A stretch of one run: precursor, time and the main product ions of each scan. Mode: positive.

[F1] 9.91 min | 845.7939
(135.118 | 20)  (237.221 | 23)  (243.211 | 23)
(261.222 | 94)  (262.226 | 49)  (263.238 | 44)
(264.240 | 23)  (285.243 | 24)  (311.259 | 28)
(313.275 | 27)  (317.247 | 28)  (318.251 | 21)
(337.274 | 24)  (521.457 | 22)  (522.461 | 36)
(545.456 | 306)  (546.459 | 520)  (547.471 | 713)
(548.473 | 999)  (549.487 | 512)  (550.490 | 794)
(571.471 | 344)  (572.474 | 654)  (573.487 | 475)
(574.489 | 820)  (575.503 | 95)  (576.506 | 198)
(599.502 | 413)  (600.505 | 849)  (601.520 | 91)
(602.522 | 243)  (628.533 | 22)  (810.706 | 189)
(827.711 | 24)  (828.714 | 832)  (843.030 | 40)

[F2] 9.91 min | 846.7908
(261.220 | 50)  (262.226 | 44)  (263.234 | 38)
(522.459 | 21)  (523.462 | 22)  (545.456 | 98)
(546.459 | 300)  (547.467 | 577)  (548.475 | 807)
(549.480 | 999)  (550.490 | 511)  (551.494 | 530)
(571.472 | 103)  (572.476 | 375)  (573.480 | 614)
(574.491 | 506)  (575.494 | 618)  (576.507 | 102)
(577.512 | 119)  (599.503 | 113)  (600.505 | 477)
(601.510 | 658)  (602.523 | 105)  (603.524 | 143)
(811.708 | 134)  (828.712 | 35)  (829.718 | 828)
(844.034 | 27)

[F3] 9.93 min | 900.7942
(74.099 | 15)  (599.497 | 13)  (600.506 | 43)
(601.510 | 127)  (602.509 | 131)  (603.520 | 91)
(604.532 | 26)  (605.535 | 7)  (617.507 | 12)
(618.516 | 18)  (883.725 | 40)  (883.758 | 79)
(900.784 | 999)

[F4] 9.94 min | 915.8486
(88.113 | 347)  (89.117 | 39)  (577.519 | 21)
(578.527 | 30)  (602.524 | 36)  (603.533 | 552)
(604.536 | 999)  (606.556 | 27)  (615.488 | 29)
(616.502 | 59)  (732.582 | 20)  (798.661 | 25)
(880.753 | 33)  (898.750 | 238)

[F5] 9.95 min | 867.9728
(88.114 | 351)  (89.080 | 37)  (89.118 | 101)
(116.144 | 999)  (117.147 | 188)  (509.447 | 44)
(509.456 | 110)  (549.476 | 46)  (550.479 | 91)
(552.514 | 133)  (552.534 | 23)  (575.522 | 234)
(578.517 | 305)  (579.533 | 196)  (580.535 | 240)
(580.557 | 24)  (593.497 | 71)  (594.500 | 119)
(607.542 | 72)  (832.772 | 56)  (850.743 | 156)
(850.768 | 57)

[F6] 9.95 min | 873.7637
(261.221 | 12)  (262.224 | 11)  (263.234 | 12)
(264.239 | 7)  (548.473 | 5)  (572.474 | 20)
(573.482 | 70)  (574.489 | 150)  (575.495 | 231)
(576.500 | 250)  (577.509 | 161)  (578.512 | 114)
(597.487 | 13)  (598.489 | 66)  (599.495 | 147)
(600.499 | 158)  (601.510 | 93)  (602.515 | 86)
(603.525 | 8)  (604.528 | 10)  (838.721 | 32)
(855.732 | 21)  (856.735 | 268)  (870.961 | 8)
(873.761 | 999)

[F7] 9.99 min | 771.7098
(123.123 | 7)  (211.208 | 11)  (212.207 | 9)
(469.418 | 20)  (469.430 | 19)  (470.410 | 24)
(495.442 | 56)  (496.445 | 188)  (497.448 | 285)
(498.418 | 7)  (498.449 | 293)  (523.448 | 16)
(523.474 | 46)  (524.474 | 130)  (525.478 | 224)
(526.481 | 229)  (551.495 | 18)  (551.524 | 11)
(552.502 | 58)  (553.510 | 111)  (554.516 | 108)
(581.544 | 15)  (582.541 | 11)  (771.711 | 999)

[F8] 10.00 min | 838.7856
(59.063 | 10)  (60.070 | 14)  (60.084 | 9)
(88.114 | 281)  (521.430 | 7)  (521.452 | 28)
(522.456 | 69)  (524.451 | 14)  (550.500 | 21)
(551.504 | 50)  (558.449 | 7)  (565.485 | 22)
(579.514 | 22)  (579.552 | 51)  (582.456 | 22)
(607.554 | 15)  (761.521 | 50)  (773.569 | 67)
(778.710 | 51)  (838.776 | 999)

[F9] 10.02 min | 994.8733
(88.114 | 72)  (116.144 | 868)  (805.716 | 54)
(851.685 | 56)  (994.866 | 999)

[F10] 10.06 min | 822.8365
(263.238 | 22)  (264.241 | 21)  (520.445 | 28)
(521.456 | 174)  (522.460 | 444)  (523.466 | 611)
(524.476 | 610)  (525.479 | 593)  (547.473 | 247)
(548.476 | 821)  (549.480 | 999)  (550.492 | 341)
(551.496 | 382)  (575.504 | 145)  (576.507 | 555)
(577.510 | 751)  (578.523 | 120)  (579.526 | 159)
(603.535 | 20)  (604.537 | 83)  (605.541 | 155)
(805.720 | 78)

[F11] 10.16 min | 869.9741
(88.112 | 49)  (535.450 | 903)  (537.483 | 905)
(547.456 | 487)  (549.488 | 366)  (561.465 | 247)
(561.482 | 740)  (561.509 | 370)  (563.509 | 494)
(572.502 | 373)  (572.570 | 125)  (574.490 | 125)
(575.490 | 125)  (575.516 | 999)  (577.530 | 250)

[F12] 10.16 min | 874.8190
(261.222 | 33)  (262.225 | 28)  (263.237 | 40)
(264.241 | 27)  (313.273 | 24)  (314.279 | 20)
(573.487 | 121)  (574.491 | 390)  (575.499 | 677)
(576.506 | 958)  (577.510 | 999)  (578.522 | 260)
(579.525 | 260)  (599.504 | 207)  (600.507 | 751)
(601.510 | 918)  (602.522 | 156)  (603.526 | 204)
(839.739 | 93)  (856.744 | 29)  (857.749 | 776)
(871.975 | 24)

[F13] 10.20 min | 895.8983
(88.114 | 848)  (89.117 | 363)  (116.144 | 999)
(117.146 | 146)  (549.477 | 40)  (598.479 | 247)
(598.593 | 247)  (827.709 | 97)  (878.746 | 425)
(881.765 | 100)

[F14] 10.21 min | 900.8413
(261.222 | 21)  (263.236 | 30)  (339.288 | 26)
(340.293 | 22)  (550.491 | 21)  (575.501 | 44)
(576.506 | 60)  (577.510 | 59)  (598.491 | 29)
(599.501 | 231)  (600.505 | 999)  (601.511 | 738)
(602.521 | 633)  (603.525 | 686)  (604.538 | 213)
(605.540 | 204)  (626.522 | 59)  (627.526 | 95)
(629.540 | 25)  (865.752 | 86)  (882.762 | 25)
(883.763 | 700)

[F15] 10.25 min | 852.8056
(549.490 | 66)  (550.489 | 318)  (551.492 | 843)
(552.498 | 999)  (553.502 | 627)  (554.514 | 58)
(555.515 | 33)  (575.502 | 35)  (576.505 | 213)
(577.510 | 594)  (578.516 | 966)  (579.520 | 903)
(580.529 | 527)  (581.531 | 355)  (604.536 | 41)
(605.539 | 136)  (606.544 | 230)  (607.548 | 151)
(835.755 | 80)

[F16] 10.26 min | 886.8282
(263.238 | 28)  (563.505 | 26)  (573.490 | 52)
(575.503 | 39)  (587.504 | 645)  (589.520 | 999)
(591.534 | 111)  (599.505 | 393)  (601.519 | 549)
(603.537 | 43)  (613.520 | 61)  (615.537 | 41)
(627.537 | 28)  (851.750 | 37)  (868.844 | 26)
(869.760 | 314)

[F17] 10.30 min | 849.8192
(548.473 | 37)  (549.487 | 376)  (550.490 | 635)
(551.502 | 230)  (552.506 | 385)  (575.502 | 609)
(576.505 | 999)  (577.517 | 207)  (578.521 | 422)
(603.533 | 69)  (604.538 | 171)  (832.744 | 57)

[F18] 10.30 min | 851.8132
(549.484 | 108)  (550.490 | 297)  (551.494 | 536)
(552.497 | 576)  (553.509 | 324)  (554.514 | 221)
(575.504 | 90)  (576.505 | 535)  (577.509 | 999)
(578.513 | 975)  (579.523 | 302)  (580.526 | 217)
(604.542 | 52)  (605.542 | 108)  (606.542 | 94)
(834.743 | 35)

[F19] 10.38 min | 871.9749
(261.217 | 108)  (550.499 | 104)  (572.564 | 159)
(573.494 | 319)  (574.487 | 985)  (576.478 | 53)
(576.515 | 267)  (589.517 | 360)  (589.538 | 450)
(591.541 | 180)  (598.498 | 417)  (600.504 | 926)
(601.522 | 999)  (603.546 | 273)  (854.719 | 325)
(854.757 | 433)

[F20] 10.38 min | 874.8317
(239.238 | 27)  (245.227 | 26)  (263.238 | 80)
(265.253 | 41)  (313.275 | 47)  (339.291 | 40)
(573.488 | 102)  (575.502 | 945)  (577.517 | 889)
(579.532 | 33)  (601.517 | 999)  (603.532 | 242)
(839.748 | 52)  (857.758 | 340)  (871.982 | 28)

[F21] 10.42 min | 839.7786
(523.474 | 27)  (524.477 | 31)  (525.467 | 8)
(537.487 | 43)  (538.493 | 74)  (539.496 | 135)
(540.493 | 78)  (550.466 | 5)  (550.500 | 18)
(551.500 | 48)  (552.501 | 56)  (553.504 | 41)
(554.515 | 25)  (563.505 | 24)  (564.506 | 110)
(565.511 | 193)  (566.514 | 178)  (567.522 | 10)
(567.534 | 15)  (568.532 | 36)  (577.524 | 18)
(578.525 | 44)  (579.524 | 113)  (580.526 | 89)
(592.541 | 8)  (593.549 | 19)  (594.546 | 32)
(804.743 | 8)  (822.757 | 7)  (839.775 | 999)

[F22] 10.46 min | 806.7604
(211.200 | 30)  (507.471 | 103)  (509.491 | 777)
(521.455 | 83)  (533.475 | 48)  (533.501 | 60)
(535.514 | 418)  (537.522 | 96)  (547.479 | 299)
(561.526 | 774)  (563.520 | 25)  (563.545 | 260)
(589.540 | 38)  (589.572 | 101)  (789.708 | 44)
(789.750 | 109)  (806.752 | 999)

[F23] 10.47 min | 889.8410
(263.237 | 22)  (575.501 | 96)  (576.508 | 151)
(578.524 | 30)  (587.503 | 37)  (588.506 | 69)
(589.518 | 541)  (590.522 | 999)  (591.533 | 261)
(592.537 | 621)  (601.518 | 290)  (602.522 | 613)
(603.534 | 142)  (604.536 | 309)  (615.532 | 78)
(616.538 | 160)  (618.552 | 39)  (854.768 | 24)
(872.774 | 179)

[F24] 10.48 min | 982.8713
(345.187 | 33)  (577.506 | 85)  (578.501 | 170)
(578.526 | 575)  (603.540 | 87)  (982.878 | 999)

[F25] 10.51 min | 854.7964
(523.474 | 8)  (549.483 | 28)  (550.494 | 17)
(551.503 | 54)  (552.512 | 45)  (552.753 | 11)
(553.512 | 126)  (554.516 | 168)  (555.519 | 121)
(577.516 | 96)  (578.517 | 47)  (578.537 | 29)
(579.526 | 258)  (580.534 | 320)  (581.532 | 210)
(607.569 | 14)  (608.553 | 22)  (609.569 | 25)
(837.784 | 10)  (854.800 | 999)

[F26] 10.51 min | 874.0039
(573.481 | 158)  (573.514 | 106)  (574.492 | 317)
(575.504 | 766)  (576.479 | 155)  (576.506 | 975)
(576.542 | 159)  (577.510 | 212)  (578.545 | 530)
(599.520 | 594)  (600.496 | 999)  (601.521 | 243)
(602.521 | 460)  (602.533 | 108)  (856.719 | 387)
(856.763 | 516)

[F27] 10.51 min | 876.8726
(239.238 | 21)  (265.254 | 58)  (339.291 | 26)
(575.504 | 143)  (577.517 | 999)  (579.528 | 59)
(603.533 | 800)  (605.546 | 85)  (859.775 | 117)
(873.991 | 24)

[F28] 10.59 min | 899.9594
(250.254 | 26)  (263.239 | 54)  (313.276 | 21)
(340.293 | 21)  (576.513 | 32)  (577.513 | 48)
(578.528 | 82)  (598.487 | 24)  (599.500 | 319)
(600.506 | 686)  (600.605 | 31)  (601.522 | 466)
(602.522 | 999)  (602.636 | 29)  (603.534 | 89)
(604.529 | 25)  (604.543 | 25)  (617.528 | 41)
(625.515 | 21)  (626.503 | 44)  (628.525 | 22)
(864.745 | 24)  (882.765 | 526)

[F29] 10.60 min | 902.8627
(263.238 | 37)  (265.253 | 51)  (339.290 | 45)
(575.503 | 107)  (577.519 | 85)  (601.517 | 569)
(603.532 | 999)  (605.546 | 518)  (629.550 | 174)
(631.566 | 22)  (867.780 | 31)  (885.789 | 274)
(899.926 | 27)

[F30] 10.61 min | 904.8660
(265.253 | 28)  (266.257 | 20)  (575.503 | 28)
(576.508 | 42)  (577.513 | 49)  (578.523 | 36)
(579.527 | 35)  (601.520 | 144)  (602.523 | 454)
(603.530 | 735)  (604.538 | 950)  (605.541 | 999)
(606.555 | 404)  (607.557 | 431)  (630.555 | 62)
(631.559 | 90)  (869.787 | 31)  (887.798 | 230)
(901.923 | 23)

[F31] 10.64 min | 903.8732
(263.237 | 26)  (265.253 | 35)  (339.290 | 29)
(575.502 | 33)  (576.506 | 55)  (577.519 | 32)
(578.522 | 55)  (601.518 | 381)  (602.521 | 592)
(603.532 | 745)  (604.535 | 999)  (605.550 | 342)
(606.551 | 539)  (629.549 | 53)  (630.553 | 124)
(868.782 | 33)  (886.792 | 239)  (900.922 | 23)

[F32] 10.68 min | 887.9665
(587.540 | 496)  (588.543 | 971)  (589.558 | 478)
(590.558 | 999)  (599.504 | 26)  (600.509 | 70)
(601.513 | 261)  (602.522 | 434)  (603.528 | 163)
(604.530 | 115)  (605.553 | 64)  (614.551 | 41)
(615.572 | 46)  (616.578 | 84)  (628.542 | 37)
(629.549 | 51)  (630.547 | 40)  (852.786 | 37)
(870.799 | 550)

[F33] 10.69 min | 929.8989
(289.254 | 37)  (315.267 | 34)  (339.287 | 33)
(341.306 | 35)  (577.520 | 56)  (578.523 | 79)
(579.530 | 159)  (580.539 | 212)  (599.500 | 138)
(600.505 | 238)  (601.518 | 221)  (602.521 | 370)
(603.534 | 154)  (604.536 | 294)  (605.549 | 268)
(606.554 | 457)  (608.571 | 29)  (627.532 | 247)
(628.538 | 540)  (629.549 | 487)  (630.554 | 999)
(631.566 | 342)  (632.569 | 700)  (633.581 | 69)
(634.584 | 135)  (655.565 | 117)  (656.568 | 283)
(894.799 | 97)  (912.806 | 762)

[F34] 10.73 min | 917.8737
(265.254 | 23)  (587.496 | 34)  (589.518 | 27)
(590.514 | 43)  (601.522 | 110)  (602.522 | 203)
(603.533 | 243)  (604.534 | 515)  (606.542 | 23)
(615.539 | 51)  (616.540 | 112)  (617.549 | 499)
(618.553 | 999)  (619.562 | 160)  (620.572 | 274)
(630.553 | 50)  (631.568 | 26)  (632.562 | 30)
(644.568 | 30)  (882.803 | 20)  (900.806 | 111)

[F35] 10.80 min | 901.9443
(600.505 | 42)  (601.519 | 478)  (602.522 | 999)
(603.534 | 227)  (604.538 | 496)  (628.532 | 20)
(866.771 | 24)  (884.776 | 181)

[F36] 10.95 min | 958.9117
(575.504 | 45)  (577.518 | 28)  (603.535 | 505)
(631.566 | 522)  (657.583 | 23)  (659.596 | 999)
(685.612 | 38)  (687.629 | 40)  (941.853 | 89)

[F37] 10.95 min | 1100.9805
(235.198 | 23)  (243.204 | 7)  (261.215 | 16)
(313.278 | 8)  (521.461 | 36)  (523.476 | 66)
(545.461 | 73)  (547.474 | 72)  (549.462 | 11)
(549.489 | 100)  (551.499 | 17)  (551.534 | 7)
(571.472 | 45)  (573.491 | 66)  (575.503 | 102)
(577.518 | 109)  (599.505 | 37)  (599.515 | 10)
(601.515 | 37)  (601.553 | 8)  (603.540 | 34)
(783.652 | 9)  (783.705 | 12)  (799.685 | 12)
(801.695 | 92)  (809.678 | 20)  (809.706 | 12)
(827.650 | 9)  (827.714 | 256)  (829.699 | 8)
(829.729 | 42)  (837.713 | 14)  (855.742 | 65)
(857.776 | 9)  (1083.956 | 11)  (1100.974 | 999)

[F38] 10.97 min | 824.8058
(211.217 | 23)  (313.269 | 28)  (523.472 | 123)
(524.463 | 95)  (524.487 | 59)  (525.464 | 149)
(537.493 | 146)  (537.520 | 181)  (549.486 | 89)
(550.461 | 28)  (550.487 | 83)  (550.510 | 84)
(551.507 | 551)  (551.541 | 999)  (552.505 | 47)
(553.504 | 80)  (565.525 | 28)  (565.556 | 456)
(577.504 | 29)  (578.517 | 99)  (579.499 | 43)
(579.524 | 152)  (579.546 | 66)  (579.572 | 154)
(593.593 | 29)  (807.756 | 89)  (807.785 | 51)
(807.801 | 57)

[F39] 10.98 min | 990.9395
(60.084 | 5)  (74.099 | 11)  (100.114 | 6)
(102.130 | 258)  (762.752 | 5)  (990.938 | 999)

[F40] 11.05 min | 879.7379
(265.252 | 23)  (551.500 | 24)  (575.504 | 17)
(577.518 | 408)  (578.521 | 852)  (579.528 | 673)
(580.536 | 737)  (597.489 | 48)  (599.512 | 26)
(601.515 | 24)  (603.529 | 18)  (604.540 | 130)
(605.544 | 553)  (606.552 | 858)  (623.493 | 39)
(862.787 | 38)  (876.936 | 23)  (879.736 | 999)

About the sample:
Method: positive ion mode
Run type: pooled QC
Dataset: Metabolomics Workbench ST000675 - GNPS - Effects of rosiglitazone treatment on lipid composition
